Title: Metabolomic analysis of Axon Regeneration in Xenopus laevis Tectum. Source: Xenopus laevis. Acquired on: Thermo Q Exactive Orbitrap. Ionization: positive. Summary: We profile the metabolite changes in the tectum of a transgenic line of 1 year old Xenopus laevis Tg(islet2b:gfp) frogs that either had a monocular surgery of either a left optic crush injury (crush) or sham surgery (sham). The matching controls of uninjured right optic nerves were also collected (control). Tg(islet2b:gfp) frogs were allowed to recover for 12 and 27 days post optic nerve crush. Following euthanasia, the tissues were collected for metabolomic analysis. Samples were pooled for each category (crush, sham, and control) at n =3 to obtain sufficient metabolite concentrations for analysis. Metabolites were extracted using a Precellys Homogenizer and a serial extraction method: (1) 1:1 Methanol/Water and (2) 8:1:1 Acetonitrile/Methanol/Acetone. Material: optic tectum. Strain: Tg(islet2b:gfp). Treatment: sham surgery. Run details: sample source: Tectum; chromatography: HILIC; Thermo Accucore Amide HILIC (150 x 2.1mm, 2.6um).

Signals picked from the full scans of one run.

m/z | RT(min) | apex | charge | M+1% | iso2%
729.417 | 0.57 | 3.0e5 | - | - | -
127.123 | 0.57 | 3.0e5 | - | - | -
581.364 | 0.57 | 3.0e5 | - | - | -
786.475 | 0.57 | 3.0e5 | - | - | -
182.190 | 0.57 | 3.0e5 | - | - | -
165.138 | 0.57 | 3.0e5 | - | - | -
270.315 | 0.57 | 2.9e5 | - | - | -
313.320 | 0.57 | 2.9e5 | - | - | -
656.393 | 0.57 | 2.9e5 | 1 | 39 | -
233.078 | 0.57 | 2.9e5 | - | - | -
506.323 | 0.57 | 2.8e5 | 1 | 38 | -
188.164 | 0.57 | 2.8e5 | - | - | -
374.341 | 0.57 | 2.8e5 | - | - | -
338.260 | 0.57 | 2.8e5 | 1 | 32 | -
122.096 | 0.57 | 2.7e5 | - | - | -
254.284 | 0.57 | 2.7e5 | - | - | -
212.149 | 0.57 | 2.7e5 | - | - | -
330.315 | 0.57 | 2.7e5 | - | - | -
336.274 | 0.57 | 2.7e5 | - | - | -
255.156 | 0.57 | 2.7e5 | - | - | -
148.133 | 0.57 | 2.7e5 | - | - | -
302.284 | 0.57 | 2.6e5 | - | - | -
752.514 | 0.57 | 2.6e5 | 1 | 39 | -
615.326 | 0.57 | 2.6e5 | 1 | 32 | -
541.261 | 0.57 | 2.6e5 | - | - | -
370.367 | 0.57 | 2.5e5 | - | - | -
240.180 | 0.57 | 2.5e5 | - | - | -
280.299 | 0.57 | 2.5e5 | - | - | -
625.391 | 0.57 | 2.4e5 | - | - | -
564.358 | 0.57 | 2.4e5 | - | - | -
465.261 | 0.57 | 2.4e5 | - | - | -
312.362 | 0.57 | 2.3e5 | - | - | -
136.112 | 0.57 | 2.3e5 | - | - | -
114.066 | 0.57 | 2.3e5 | - | - | -
371.091 | 0.57 | 2.2e5 | - | - | -
195.122 | 0.57 | 2.2e5 | - | - | -
120.081 | 0.57 | 2.2e5 | - | - | -
88.076 | 0.57 | 2.1e5 | - | - | -
186.185 | 0.57 | 2.1e5 | - | - | -
258.278 | 0.57 | 2.1e5 | - | - | -
169.170 | 0.57 | 2.0e5 | - | - | -
71.082 | 0.57 | 2.0e5 | - | - | -
499.221 | 0.57 | 2.0e5 | - | - | -
550.349 | 0.57 | 2.0e5 | 1 | 44 | -
481.261 | 0.57 | 1.9e5 | - | - | -
239.148 | 0.57 | 1.9e5 | - | - | -
85.077 | 0.57 | 1.9e5 | - | - | -
462.297 | 0.57 | 1.9e5 | - | - | -
172.133 | 0.57 | 1.9e5 | - | - | -
117.102 | 0.57 | 1.9e5 | - | - | -
272.294 | 0.57 | 1.8e5 | - | - | -
119.126 | 0.57 | 1.8e5 | - | - | -
90.092 | 0.57 | 1.8e5 | - | - | -
296.243 | 0.57 | 1.8e5 | - | - | -
155.154 | 0.57 | 1.8e5 | - | - | -
387.086 | 0.57 | 1.8e5 | - | - | -
405.260 | 0.57 | 1.7e5 | - | - | -
134.096 | 0.57 | 1.7e5 | - | - | -
434.266 | 0.57 | 1.7e5 | - | - | -
669.417 | 0.57 | 1.7e5 | - | - | -
240.967 | 0.57 | 1.7e5 | - | - | -
144.138 | 0.57 | 1.7e5 | - | - | -
773.444 | 0.57 | 1.7e5 | - | - | -
285.290 | 0.57 | 1.7e5 | - | - | -
205.191 | 0.57 | 1.6e5 | - | - | -
200.201 | 0.57 | 1.6e5 | - | - | -
145.133 | 0.57 | 1.6e5 | - | - | -
172.169 | 0.57 | 1.6e5 | - | - | -
228.232 | 0.57 | 1.6e5 | - | - | -
340.393 | 0.57 | 1.5e5 | - | - | -
525.287 | 0.57 | 1.5e5 | - | - | -
703.378 | 0.57 | 1.4e5 | - | - | -
303.141 | 0.57 | 1.4e5 | - | - | -
222.170 | 0.57 | 1.4e5 | - | - | -
659.351 | 0.57 | 1.4e5 | - | - | -
128.143 | 0.57 | 1.4e5 | - | - | -
428.336 | 0.57 | 1.4e5 | - | - | -
169.133 | 0.57 | 1.4e5 | - | - | -
158.964 | 0.57 | 1.4e5 | - | - | -
796.540 | 0.57 | 1.3e5 | - | - | -
280.190 | 0.57 | 1.3e5 | - | - | -
140.068 | 0.57 | 1.3e5 | - | - | -
214.216 | 0.57 | 1.3e5 | - | - | -
226.951 | 0.57 | 1.3e5 | - | - | -
405.052 | 0.57 | 1.3e5 | - | - | -
126.128 | 0.57 | 1.3e5 | - | - | -
807.404 | 0.57 | 1.2e5 | - | - | -
289.141 | 0.57 | 1.2e5 | - | - | -
482.404 | 0.57 | 1.2e5 | - | - | -
97.040 | 0.57 | 1.2e5 | - | - | -
130.123 | 0.57 | 1.2e5 | - | - | -
713.443 | 0.57 | 1.2e5 | - | - | -
200.237 | 0.57 | 1.2e5 | - | - | -
148.097 | 0.57 | 1.2e5 | - | - | -
137.046 | 0.57 | 1.1e5 | - | - | -
414.336 | 0.57 | 1.1e5 | - | - | -
556.440 | 0.57 | 1.1e5 | - | - | -
250.201 | 0.57 | 1.1e5 | - | - | -
145.170 | 0.57 | 1.1e5 | - | - | -
425.286 | 0.57 | 1.1e5 | - | - | -
82.053 | 0.57 | 1.1e5 | - | - | -
570.456 | 0.57 | 1.1e5 | - | - | -
594.376 | 0.57 | 1.0e5 | - | - | -
386.237 | 0.57 | 1.0e5 | - | - | -
334.286 | 0.57 | 1.0e5 | - | - | -
495.089 | 0.57 | 1.0e5 | - | - | -
340.357 | 0.57 | 9.9e4 | - | - | -
143.118 | 0.57 | 9.9e4 | - | - | -
135.015 | 0.57 | 9.9e4 | - | - | -
526.430 | 0.57 | 9.6e4 | - | - | -
73.077 | 0.57 | 9.5e4 | - | - | -
384.346 | 0.57 | 9.5e4 | - | - | -
158.117 | 0.57 | 9.1e4 | - | - | -
354.284 | 0.57 | 9.0e4 | - | - | -
652.409 | 0.57 | 8.8e4 | - | - | -
286.310 | 0.57 | 8.8e4 | - | - | -
501.218 | 0.57 | 8.7e4 | - | - | -
432.279 | 0.64 | 8.4e5 | 1 | 19 | -
328.232 | 0.64 | 4.5e5 | - | - | -
305.156 | 0.64 | 4.4e5 | - | - | -
132.003 | 0.64 | 3.2e5 | - | - | -
372.258 | 0.64 | 2.6e5 | - | - | -
416.284 | 0.64 | 2.5e5 | - | - | -
655.399 | 0.64 | 2.4e5 | - | - | -
560.413 | 0.64 | 2.0e5 | - | - | -
146.018 | 0.64 | 2.0e5 | - | - | -
571.299 | 0.64 | 1.7e5 | - | - | -
700.418 | 0.64 | 1.7e5 | - | - | -
604.439 | 0.64 | 1.6e5 | - | - | -
615.325 | 0.64 | 1.6e5 | - | - | -
594.374 | 0.64 | 1.5e5 | - | - | -
326.252 | 0.64 | 1.5e5 | - | - | -
460.310 | 0.64 | 1.4e5 | - | - | -
400.304 | 0.64 | 1.3e5 | - | - | -
682.426 | 0.64 | 1.1e5 | - | - | -
648.465 | 0.64 | 1.1e5 | - | - | -
445.334 | 0.64 | 1.1e5 | - | - | -
504.336 | 0.64 | 9.6e4 | - | - | -
87.707 | 0.64 | 9.6e4 | - | - | -
345.230 | 0.66 | 1.3e5 | - | - | -
115.123 | 0.66 | 1.2e5 | - | - | -
608.383 | 0.66 | 9.8e4 | - | - | -
106.046 | 0.71 | 2.2e5 | - | - | -
87.092 | 0.71 | 2.2e5 | - | - | -
284.322 | 0.73 | 2.6e5 | - | - | -
118.123 | 0.74 | 9.6e5 | - | - | -
95.061 | 0.74 | 6.1e5 | - | - | -
81.045 | 0.74 | 4.2e5 | - | - | -
69.045 | 0.74 | 4.1e5 | - | - | -
100.112 | 0.74 | 2.7e5 | - | - | -
104.109 | 0.74 | 2.2e5 | - | - | -
212.149 | 0.74 | 1.3e5 | - | - | -
94.065 | 0.74 | 1.2e5 | - | - | -
84.064 | 0.74 | 1.2e5 | - | - | -
736.541 | 0.76 | 1.3e5 | - | - | -
737.545 | 0.76 | 1.0e5 | - | - | -
789.394 | 0.76 | 9.2e4 | - | - | -
102.091 | 0.78 | 1.3e6 | - | - | -
708.509 | 0.81 | 5.9e5 | 1 | 50 | 17
118.086 | 0.81 | 5.1e5 | - | - | -
155.144 | 0.81 | 4.8e5 | - | - | -
132.003 | 0.81 | 4.2e5 | - | - | -
313.320 | 0.81 | 2.4e5 | - | - | -
215.125 | 0.81 | 2.3e5 | - | - | -
946.775 | 0.81 | 1.3e5 | - | - | -
137.046 | 0.81 | 1.3e5 | - | - | -
444.307 | 0.81 | 1.2e5 | - | - | -
239.148 | 0.81 | 1.2e5 | - | - | -
252.143 | 0.81 | 1.1e5 | - | - | -
576.330 | 0.81 | 9.9e4 | - | - | -
156.042 | 0.81 | 9.5e4 | - | - | -
611.941 | 0.87 | 1.0e5 | - | - | -
233.201 | 0.88 | 1.3e6 | 1 | 15 | -
318.291 | 0.88 | 1.2e6 | 1 | 18 | 32
460.268 | 0.88 | 1.2e6 | 1 | 32 | -
263.088 | 0.88 | 1.0e6 | 1 | 18 | -
155.144 | 0.88 | 9.9e5 | - | - | -
305.156 | 0.88 | 9.8e5 | 1 | 17 | -
453.166 | 0.88 | 9.5e5 | 1 | 29 | -
299.121 | 0.88 | 9.3e5 | 1 | 19 | -
119.118 | 0.88 | 8.8e5 | - | - | -
118.086 | 0.88 | 8.5e5 | - | - | -
346.310 | 0.88 | 8.4e5 | 1 | 21 | -
116.107 | 0.88 | 8.2e5 | - | - | -
398.241 | 0.88 | 8.1e5 | 1 | 16 | -
261.130 | 0.88 | 8.1e5 | - | - | -
353.144 | 0.88 | 7.9e5 | 1 | 22 | -
132.102 | 0.88 | 7.9e5 | - | - | -
81.045 | 0.88 | 7.7e5 | - | - | -
153.138 | 0.88 | 7.7e5 | - | - | -
597.339 | 0.88 | 7.2e5 | 1 | 40 | -
631.300 | 0.88 | 7.1e5 | 1 | 25 | 35
553.313 | 0.88 | 6.9e5 | 1 | 30 | -
198.097 | 0.88 | 6.8e5 | 1 | 5 | -
587.274 | 0.88 | 6.7e5 | 1 | 31 | 28
217.104 | 0.88 | 6.7e5 | - | - | -
479.358 | 0.88 | 6.7e5 | 1 | 22 | -
409.183 | 0.88 | 6.7e5 | - | - | -
437.192 | 0.88 | 6.4e5 | 1 | 32 | -
365.156 | 0.88 | 6.4e5 | - | - | -
